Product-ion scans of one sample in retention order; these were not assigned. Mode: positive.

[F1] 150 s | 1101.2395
159.888 3
163.039 11
227.007 3
242.969 3
393.049 16
393.762 4
411.059 23
429.070 41
523.079 7
531.087 6
555.079 16
567.096 5
573.092 9
585.109 4
591.103 4
624.859 4
729.133 24
747.145 100

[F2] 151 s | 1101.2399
163.039 9
303.271 4
365.053 4
375.036 6
393.049 19
411.059 24
429.070 41
507.077 4
531.083 5
534.938 4
555.078 17
567.108 8
573.091 13
729.131 19
747.145 100
1058.749 4

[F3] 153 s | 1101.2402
97.036 4
125.123 4
163.039 10
186.963 5
218.807 4
375.040 7
393.049 14
398.812 4
411.061 20
429.070 38
505.068 5
555.082 18
573.091 12
585.107 6
729.133 37
747.141 100

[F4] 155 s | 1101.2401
102.866 4
148.815 4
163.039 10
228.838 4
252.871 5
313.681 5
375.040 6
393.051 15
411.059 18
429.071 42
546.446 4
555.078 16
573.094 7
585.110 5
642.997 5
712.386 4
729.134 24
747.143 100
872.879 5
921.920 6

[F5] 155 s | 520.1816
76.089 5
116.859 4
120.081 66
153.988 5
163.039 23
166.086 100
180.096 5
337.829 9
337.867 7
419.481 5

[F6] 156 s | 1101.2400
88.981 5
90.933 4
163.039 9
393.049 16
411.060 24
414.386 5
429.070 43
463.320 5
555.082 18
573.092 11
729.126 27
747.143 100
836.336 7

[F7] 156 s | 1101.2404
78.875 4
102.089 4
137.006 5
163.039 6
219.098 6
288.262 5
337.815 10
337.854 11
393.052 13
411.063 12
429.069 32
434.063 6
452.220 6
555.084 11
573.091 14
729.135 20
747.142 100

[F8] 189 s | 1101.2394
163.039 7
255.019 5
256.065 4
324.661 4
337.717 5
337.754 6
375.042 4
393.048 19
411.061 30
429.071 27
507.081 4
537.071 4
549.092 6
555.079 25
567.104 6
573.095 14
585.109 6
729.133 24
747.144 100
766.835 4

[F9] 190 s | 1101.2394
163.039 11
237.007 5
329.291 3
331.082 2
365.053 3
367.036 3
375.040 5
393.050 22
411.060 31
429.070 41
447.081 3
479.084 2
523.073 3
537.070 3
549.092 4
555.081 23
567.102 7
573.092 11
585.114 5
626.916 3
729.132 24
747.144 100
1076.275 2

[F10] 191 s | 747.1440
145.028 4
163.039 86
237.009 8
255.019 8
305.031 6
315.018 9
333.032 6
337.830 6
339.819 5
347.045 9
357.027 6
375.038 15
393.047 38
411.059 55
429.070 73
479.083 9
505.457 5
507.082 8
549.090 6
555.081 47
567.102 10
573.093 18
585.115 13
591.096 7
645.578 5
729.139 30
747.144 100

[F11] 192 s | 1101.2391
82.893 2
114.099 2
163.039 13
237.008 5
255.018 3
333.028 2
365.055 2
367.036 3
375.041 7
381.027 2
387.057 2
393.049 24
411.060 32
429.070 35
447.079 2
507.081 4
523.075 4
531.083 3
537.071 3
549.092 4
555.081 22
567.104 7
573.092 12
585.114 4
711.119 3
729.133 27
747.144 100

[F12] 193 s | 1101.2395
163.039 13
167.794 2
237.008 3
255.018 2
273.027 3
306.349 2
333.030 2
374.906 2
375.039 4
393.049 17
411.060 25
429.070 40
447.078 2
459.407 2
479.090 2
505.073 2
507.078 3
523.074 3
531.080 3
549.086 4
555.082 15
567.102 6
573.091 12
585.120 3
711.120 2
729.134 28
747.144 100

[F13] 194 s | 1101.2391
163.039 7
273.028 3
288.933 2
315.017 3
333.030 2
337.748 3
337.783 2
365.058 3
367.033 3
375.040 5
393.049 14
411.059 20
429.070 33
447.081 2
479.085 5
505.059 2
523.079 5
549.091 4
555.081 15
564.563 2
567.098 6
573.093 11
585.114 3
591.102 3
711.130 4
729.133 29
747.143 100
1094.216 2

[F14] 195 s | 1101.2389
82.879 2
163.039 10
237.007 4
255.017 2
315.016 3
332.065 2
337.801 3
347.043 2
375.040 4
393.049 17
402.332 2
411.059 23
429.072 29
479.085 3
505.068 4
507.084 3
523.078 3
531.075 3
549.090 4
555.082 12
567.106 5
573.091 15
585.109 3
657.074 2
711.131 3
729.134 26
745.909 3
747.143 100

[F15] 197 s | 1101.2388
163.039 12
237.007 2
255.018 3
349.022 2
349.062 2
362.851 2
365.058 2
367.037 2
375.039 4
393.049 16
411.060 20
429.070 40
447.080 3
479.086 3
507.079 3
523.077 5
531.083 3
549.093 4
555.081 15
567.101 6
573.092 13
673.039 2
718.208 2
729.134 24
747.144 100
783.993 2
789.186 3
1058.826 2

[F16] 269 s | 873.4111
75.876 3
83.050 9
93.910 3
107.995 3
111.044 13
119.086 3
127.039 3
129.054 5
133.101 3
135.117 4
147.044 100
169.049 4
203.179 6
213.092 5
221.189 4
231.101 8
257.081 8
275.092 9
278.006 4
293.102 89
309.097 5
455.154 50
822.993 3

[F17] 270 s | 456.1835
69.034 2
83.050 5
111.044 5
112.048 2
129.055 2
147.044 100
148.047 64
165.055 1
177.007 1
293.102 31
294.105 66
295.159 2
337.086 1
337.168 4
375.157 5
375.657 1

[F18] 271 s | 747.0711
163.039 26
237.006 36
255.017 8
261.006 9
279.017 25
293.033 9
297.028 9
307.012 100
321.027 9
325.023 48
331.012 11
337.815 9
339.039 44
343.035 20
349.022 24
357.048 9
367.033 28
381.025 13
385.046 9
395.030 8
399.038 9
409.045 14
427.056 10
437.040 15
455.051 15
469.042 29
487.056 13
557.062 12

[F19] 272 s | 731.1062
119.902 2
147.044 2
153.017 2
163.039 7
171.026 4
185.021 15
215.016 100
245.042 12
251.055 3
273.037 47
333.058 3
377.048 80
446.326 2
642.055 2

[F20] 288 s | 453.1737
123.045 16
138.014 12
191.034 36
203.053 68
247.129 14
291.119 100
301.070 26
313.068 12
343.080 25
409.183 23

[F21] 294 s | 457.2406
69.034 1
83.050 1
111.044 2
129.055 1
147.044 28
148.047 15
149.050 8
293.102 4
294.105 5
295.107 10
457.241 100

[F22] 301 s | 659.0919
147.044 11
163.039 48
219.017 10
237.007 47
255.017 21
261.006 13
273.028 9
275.022 8
279.018 32
289.023 12
293.034 13
303.017 12
307.012 100
311.044 10
317.017 31
321.030 24
325.023 45
331.012 10
335.030 10
339.038 99
349.023 71
357.050 11
367.033 91
381.027 9
385.044 41
437.041 8
451.051 13
469.046 9

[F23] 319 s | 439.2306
83.050 1
147.044 17
163.038 1
293.102 11
439.230 100

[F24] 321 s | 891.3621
82.879 2
125.979 2
201.037 3
315.084 5
326.786 2
337.896 3
375.106 2
419.207 2
421.220 5
424.051 2
437.215 4
477.140 4
493.132 100
495.147 83
495.221 3
619.037 2
669.921 2
729.309 92
745.945 3
891.362 68

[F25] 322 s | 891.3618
135.830 5
214.073 6
419.386 6
493.131 100
495.146 76
729.309 92
799.401 7
887.948 6
891.363 80

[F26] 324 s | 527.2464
392.096 6
465.245 8
483.253 30
509.238 20
527.244 100

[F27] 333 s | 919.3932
101.015 4
106.884 4
119.888 4
140.934 5
343.949 5
493.131 12
655.183 86
657.205 31
859.368 7
919.393 100

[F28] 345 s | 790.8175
137.132 15
147.044 100
148.047 35
149.049 7
165.055 45
166.058 18
247.054 6
293.102 77
294.105 61
295.107 35
337.086 13
349.060 12
365.054 37
366.059 7
383.066 6
391.068 7
409.081 16
451.089 10
455.155 14
456.158 20
457.161 22
493.102 24
494.104 6
501.180 5
553.123 49
554.125 12
647.237 12
654.692 8

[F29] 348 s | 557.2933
56.077 4
101.912 4
335.095 11
337.902 10
337.937 8
346.688 6
394.888 6
410.161 5
557.293 100

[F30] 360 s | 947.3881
133.026 5
203.053 7
223.274 4
337.917 5
337.952 5
349.112 6
368.716 4
407.239 26
493.133 11
495.148 13
519.148 20
535.289 4
553.299 5
563.136 64
579.172 10
655.179 9
657.203 11
681.194 5
697.194 69
699.211 92
699.326 6
741.185 16
743.200 77
745.916 5
861.386 5
891.020 5
903.397 64
947.388 100

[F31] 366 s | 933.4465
86.051 2
170.128 3
196.849 3
321.724 3
326.366 2
493.132 8
495.145 4
635.490 2
655.184 72
657.202 27
765.564 3
933.444 100

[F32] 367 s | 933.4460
87.933 1
88.010 1
149.034 1
326.123 2
404.067 2
429.344 1
477.140 2
493.133 8
495.149 4
655.184 64
657.201 29
657.304 2
771.376 1
908.584 2
933.445 100

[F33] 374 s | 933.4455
64.967 3
357.651 5
493.133 12
618.523 5
638.519 5
655.184 80
657.202 25
927.256 5
933.447 100

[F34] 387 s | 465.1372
82.035 5
101.017 5
337.925 11
391.065 25
447.128 14
453.523 5
465.137 100

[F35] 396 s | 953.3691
68.012 4
78.010 4
361.060 14
379.070 64
397.078 11
421.081 32
439.091 100
462.107 9
481.103 15
565.247 16
625.271 12
745.305 10
873.713 7

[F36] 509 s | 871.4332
198.970 9
262.930 8
298.953 23
313.273 69
333.151 100
335.258 45
336.966 15
338.027 7
354.978 24
372.990 55
407.188 23
451.031 6
533.254 16
592.266 16
593.278 24
611.219 41
615.189 26
633.205 26

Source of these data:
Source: Rhaphiolepis umbellata
Instrument: Orbitrap Fusion
Study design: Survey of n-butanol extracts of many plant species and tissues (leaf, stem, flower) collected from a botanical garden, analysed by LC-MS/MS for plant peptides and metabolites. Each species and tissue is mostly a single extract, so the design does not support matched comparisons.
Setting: botanical garden, adult live plants
Material: leaf
Study: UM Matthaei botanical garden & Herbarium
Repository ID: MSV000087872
